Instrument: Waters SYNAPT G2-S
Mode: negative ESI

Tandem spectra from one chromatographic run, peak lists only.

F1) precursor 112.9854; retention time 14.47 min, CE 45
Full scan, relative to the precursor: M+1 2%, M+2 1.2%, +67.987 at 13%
96.0011|100
63.1357|79
104.8202|76
94.1233|63
60.6134|59

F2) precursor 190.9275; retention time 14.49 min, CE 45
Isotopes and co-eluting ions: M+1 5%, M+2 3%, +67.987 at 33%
148.8997|100
130.9072|94

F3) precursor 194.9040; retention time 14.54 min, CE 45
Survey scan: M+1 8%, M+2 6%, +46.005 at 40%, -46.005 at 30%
144.5096|100
186.2885|79
108.4045|46
60.8203|40
150.0584|33
65.8536|31
125.8376|31

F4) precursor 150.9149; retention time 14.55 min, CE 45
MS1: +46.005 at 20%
57.1610|100
128.8945|38

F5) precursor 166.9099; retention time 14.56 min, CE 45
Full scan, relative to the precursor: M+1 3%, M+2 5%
76.9681|100
148.8970|69
147.8914|52

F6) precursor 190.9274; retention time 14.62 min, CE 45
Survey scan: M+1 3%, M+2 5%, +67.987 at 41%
132.9066|100

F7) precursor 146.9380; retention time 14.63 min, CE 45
120.9928|100

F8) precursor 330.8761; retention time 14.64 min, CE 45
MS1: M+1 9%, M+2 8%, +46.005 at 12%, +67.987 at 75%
166.8653|100
132.9051|96
148.9009|73
147.8929|68
207.8557|63
208.8655|53
154.9463|40
152.8929|39
147.9038|37
206.8746|37
128.8750|35
210.8520|33
148.8946|31
205.8660|28
150.9153|26
151.9088|26
210.9057|26

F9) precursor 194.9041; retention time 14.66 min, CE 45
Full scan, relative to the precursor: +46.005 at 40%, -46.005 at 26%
147.8903|100
103.7591|82
162.1577|82
132.2220|73

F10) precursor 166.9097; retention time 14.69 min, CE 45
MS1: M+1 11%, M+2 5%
148.9003|100
114.0032|67
78.9683|59

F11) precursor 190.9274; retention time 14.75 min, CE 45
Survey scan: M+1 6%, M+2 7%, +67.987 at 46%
78.5949|100
148.8963|84

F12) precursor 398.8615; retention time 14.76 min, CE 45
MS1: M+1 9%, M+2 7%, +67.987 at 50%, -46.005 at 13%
150.9149|100
148.8980|52
133.9027|24
134.8991|17
226.8281|17
132.9072|16
150.9204|16
362.7442|16
168.8611|16
132.9007|15
78.9573|14
218.8956|13
176.9274|13
176.9337|12
162.9231|12
184.8779|12
208.8633|11
266.8211|11
268.7948|10
157.8740|10
236.9242|10
238.7912|10

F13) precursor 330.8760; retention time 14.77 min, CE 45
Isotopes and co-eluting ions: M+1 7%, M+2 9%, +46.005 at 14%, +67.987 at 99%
132.9050|100
150.9150|67
167.8618|66
92.9181|56
208.8660|56
204.8250|49
148.9023|47
224.0553|45
152.8951|44
197.9020|40
133.9044|38
160.8907|38
160.9157|38
280.7831|36
164.8941|35
128.8749|33
154.9453|29
226.8297|29
147.8934|27
203.8264|27
166.8668|25
152.9005|23

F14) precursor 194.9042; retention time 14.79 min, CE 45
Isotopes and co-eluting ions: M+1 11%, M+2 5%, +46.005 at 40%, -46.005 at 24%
116.1996|100
132.2860|86
111.7376|81
60.6185|72
64.6314|72
71.2507|67

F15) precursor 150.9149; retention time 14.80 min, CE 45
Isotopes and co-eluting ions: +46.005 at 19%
148.9013|100

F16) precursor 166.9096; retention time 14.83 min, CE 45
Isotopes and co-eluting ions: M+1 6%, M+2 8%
76.9703|100

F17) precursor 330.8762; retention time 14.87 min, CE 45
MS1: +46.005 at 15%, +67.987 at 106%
148.9005|100
132.9036|83
268.8303|28
134.9038|25
166.9077|21
231.8205|21
162.8979|20
147.8879|19
164.8951|14
132.0206|13
138.9666|13
166.8650|13
132.9293|12
78.9613|12
149.8970|11
162.8885|11
226.8279|11
264.7941|11
65.0865|10
152.8941|10
199.8581|10

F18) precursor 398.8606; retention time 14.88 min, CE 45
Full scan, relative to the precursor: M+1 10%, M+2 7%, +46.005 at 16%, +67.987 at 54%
148.8980|100
132.9057|79
152.8930|65
150.9172|53
208.8657|29
150.9128|26
166.8654|25
151.8943|22
157.1544|20
152.9039|19
162.8930|19
100.9342|18
345.7967|17
134.9019|15
168.8613|13
174.9799|13
228.8209|13
266.8463|12
267.7827|12
150.8958|12
162.9189|12
147.8913|11

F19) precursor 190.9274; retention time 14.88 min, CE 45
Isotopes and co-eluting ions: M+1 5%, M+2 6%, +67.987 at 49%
148.8993|100

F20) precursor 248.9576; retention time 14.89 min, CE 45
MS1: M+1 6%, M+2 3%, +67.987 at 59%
208.8604|100
210.8531|88

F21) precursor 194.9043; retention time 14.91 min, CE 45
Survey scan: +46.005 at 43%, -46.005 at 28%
148.8996|100
132.9040|62
147.8910|55

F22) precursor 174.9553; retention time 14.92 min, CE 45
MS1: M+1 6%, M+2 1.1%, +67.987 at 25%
85.6705|100

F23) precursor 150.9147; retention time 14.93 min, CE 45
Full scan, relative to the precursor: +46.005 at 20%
76.9709|100

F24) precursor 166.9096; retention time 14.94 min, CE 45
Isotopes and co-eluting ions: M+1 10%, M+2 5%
80.5805|100
149.8987|69
151.2021|49
74.0615|42
127.6778|40

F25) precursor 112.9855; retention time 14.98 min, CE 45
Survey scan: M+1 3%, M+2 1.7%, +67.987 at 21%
66.3264|100

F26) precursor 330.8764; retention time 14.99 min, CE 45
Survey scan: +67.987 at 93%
132.9047|100
148.9003|95
76.9712|48
176.9264|41
152.8929|40
153.8949|29
158.9156|29
138.9451|27
226.8373|27
166.8669|22
225.8680|22
152.8986|21
182.8626|20
210.8830|20
116.9497|17
208.8673|16
268.8286|16
227.8352|15

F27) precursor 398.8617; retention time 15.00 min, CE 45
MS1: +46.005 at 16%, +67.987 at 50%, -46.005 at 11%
132.9064|100
150.9151|56
148.8989|17
323.7782|13
176.9290|12
151.9179|12
166.8667|10
148.8951|10
225.0554|9
104.9262|8
139.8894|8
162.8961|8
174.8855|8
135.9334|7
259.0194|7
154.9025|7
75.9607|7
150.8927|7
168.8652|6
267.7900|6
76.9701|6
235.8595|6
